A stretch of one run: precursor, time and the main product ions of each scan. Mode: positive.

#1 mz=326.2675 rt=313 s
strong (>30%): 250.995 308.219 281.168
medium (5-30%): 309.128 294.293 263.215 174.972 284.204 291.189 256.131

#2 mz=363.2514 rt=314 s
strong (>30%): 247.100 345.237
medium (5-30%): 149.050 265.140 318.158 303.103 331.270 346.099 289.245 327.352

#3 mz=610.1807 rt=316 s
strong (>30%): 355.068 285.008
medium (5-30%): 221.083 299.060 149.044 239.094 281.050 400.983 415.034 418.994

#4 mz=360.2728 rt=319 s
strong (>30%): 302.238 284.232 145.042
medium (5-30%): 301.234 343.417 85.047 200.209 146.057 283.286 182.184

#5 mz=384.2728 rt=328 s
strong (>30%): 163.094 339.218 325.265 307.264 205.149 85.109
medium (5-30%): 145.084 181.112 337.115 366.355

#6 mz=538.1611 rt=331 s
strong (>30%): 149.044 301.057 299.060 283.047 281.050 346.973
medium (5-30%): 300.061 151.041 417.033 167.054

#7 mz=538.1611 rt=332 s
strong (>30%): 521.117 505.141
medium (5-30%): 283.023 281.026 282.079
weak (<5%): 347.333 521.987 417.086

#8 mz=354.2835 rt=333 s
strong (>30%): 103.037 175.037 337.223
medium (5-30%): 336.265 301.192 319.207 309.217
weak (<5%): 267.099 291.194 335.659

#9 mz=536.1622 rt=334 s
strong (>30%): 299.060 281.050 149.044 415.035
medium (5-30%): 344.975 359.027 167.055 221.083 223.062 341.016

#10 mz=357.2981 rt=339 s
strong (>30%): 245.115 114.998 339.159 132.930
medium (5-30%): 227.230 340.313 312.278 269.046 313.163 294.159

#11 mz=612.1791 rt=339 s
strong (>30%): 357.066 355.068 356.069 221.083
medium (5-30%): 285.008 149.044 287.005 299.061 239.093 402.981

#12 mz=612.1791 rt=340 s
strong (>30%): 357.053 355.044 356.118
medium (5-30%): 594.402 579.195 221.133 595.221 427.435 373.137
weak (<5%): 491.214

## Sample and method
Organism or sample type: Mus musculus
Acquired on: LTQ Orbitrap Velos Pro
Preparation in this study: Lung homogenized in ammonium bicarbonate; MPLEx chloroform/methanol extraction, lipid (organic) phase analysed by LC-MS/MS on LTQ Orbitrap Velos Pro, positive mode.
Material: lung
Time: 2 days
Method: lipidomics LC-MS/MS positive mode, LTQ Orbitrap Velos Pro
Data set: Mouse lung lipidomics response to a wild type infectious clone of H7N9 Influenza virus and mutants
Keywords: omics, lipidomics, H7N9
